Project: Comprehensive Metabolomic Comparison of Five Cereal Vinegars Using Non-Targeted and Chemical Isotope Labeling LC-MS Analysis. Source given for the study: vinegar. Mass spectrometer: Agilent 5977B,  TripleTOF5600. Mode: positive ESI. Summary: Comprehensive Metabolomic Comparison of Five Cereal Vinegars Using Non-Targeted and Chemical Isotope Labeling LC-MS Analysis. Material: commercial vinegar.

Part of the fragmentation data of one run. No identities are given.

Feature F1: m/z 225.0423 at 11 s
211.010 73
209.028 999
192.999 438
192.982 104
191.022 46
191.009 23
190.996 104
176.971 44
167.073 65
166.981 194
164.967 64
164.961 43
133.013 96
119.000 91
115.006 54
105.034 26
77.040 110
75.044 43
73.052 21
70.959 112

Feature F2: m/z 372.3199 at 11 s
356.079 262
356.064 525
355.086 69
327.095 88
282.068 143
282.048 304
269.985 150
267.998 999
266.999 633
266.033 89
266.013 99
251.964 538
250.966 421
249.993 269
248.981 115
222.936 109
208.035 105
206.991 70
206.010 78
147.064 169
74.050 224
73.048 413

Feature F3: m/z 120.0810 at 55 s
120.081 78
103.061 36
96.998 52
92.047 85
91.053 110
78.999 47
78.042 47
77.040 101
72.942 181
71.953 75
71.931 15
67.939 73
67.050 14
65.040 157
60.989 999
59.937 96
59.052 150
56.963 73
55.939 215

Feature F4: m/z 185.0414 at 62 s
169.080 124
167.075 205
144.079 229
125.985 143
120.953 646
115.961 171
99.966 433
98.960 999
98.937 300
87.946 208
84.958 622
84.944 132
77.043 209
71.954 175
70.066 133
60.986 124
58.948 329
57.936 680
56.969 192
55.937 119
55.057 212
53.941 344

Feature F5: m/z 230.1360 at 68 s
185.099 335
182.102 83
182.087 83
180.904 249
180.891 248
180.078 83
140.076 73
135.090 286
130.090 140
126.043 138
95.064 60
84.958 340
84.082 706
83.064 56
71.958 104
70.067 999
69.038 205
60.061 48
56.967 139
55.056 91

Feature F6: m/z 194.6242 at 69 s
173.091 34
135.976 30
135.046 769
128.075 29
110.074 214
107.052 264
98.058 76
94.998 99
93.037 49
84.082 47
81.036 92
77.040 448
71.054 65
70.065 999
69.985 85
68.986 201
60.061 119
51.030 91
50.019 54

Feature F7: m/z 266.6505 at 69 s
231.138 39
213.127 83
202.980 135
201.985 72
184.960 999
183.964 589
182.959 167
156.961 122
155.965 71
147.080 46
140.969 246
139.971 150
138.970 60
128.969 54
110.960 299
109.962 188
108.962 158
87.103 47
86.098 62
84.083 156
70.067 103
66.970 57

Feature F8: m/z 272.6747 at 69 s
254.170 185
231.910 369
213.911 999
203.934 232
186.914 679
185.908 882
182.974 189
182.962 189
169.925 303
150.065 256
149.004 227
140.912 469
140.077 192
139.917 671
138.960 151
128.913 158
115.094 199
111.913 221
95.927 159
84.958 193
70.066 310
55.937 156

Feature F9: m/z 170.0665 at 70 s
129.039 12
129.025 21
111.008 20
110.009 120
96.990 24
86.994 210
85.033 21
83.012 26
82.016 14
70.981 17
69.985 38
68.984 999
67.022 11
66.022 84

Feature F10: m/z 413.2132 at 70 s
413.213 880
395.207 112
377.195 131
360.172 37
336.925 23
298.937 23
251.162 26
234.133 304
232.117 46
216.123 999
215.139 40
214.104 27
198.111 343
184.960 58
183.956 40
182.961 93
156.099 46
154.084 58
150.091 25
114.090 28
84.083 104
72.082 26

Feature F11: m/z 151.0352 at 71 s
114.990 20
110.009 163
96.988 20
86.994 39
82.015 65
68.985 999
66.022 270

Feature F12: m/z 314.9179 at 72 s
278.841 97
264.867 119
263.871 166
222.891 152
217.951 151
213.913 743
200.973 248
200.934 290
199.941 124
198.943 422
182.964 999
180.923 98
179.952 98
178.956 98
169.923 352
157.922 110
139.917 378
138.977 248
124.947 98
109.965 138
108.963 281
84.961 254
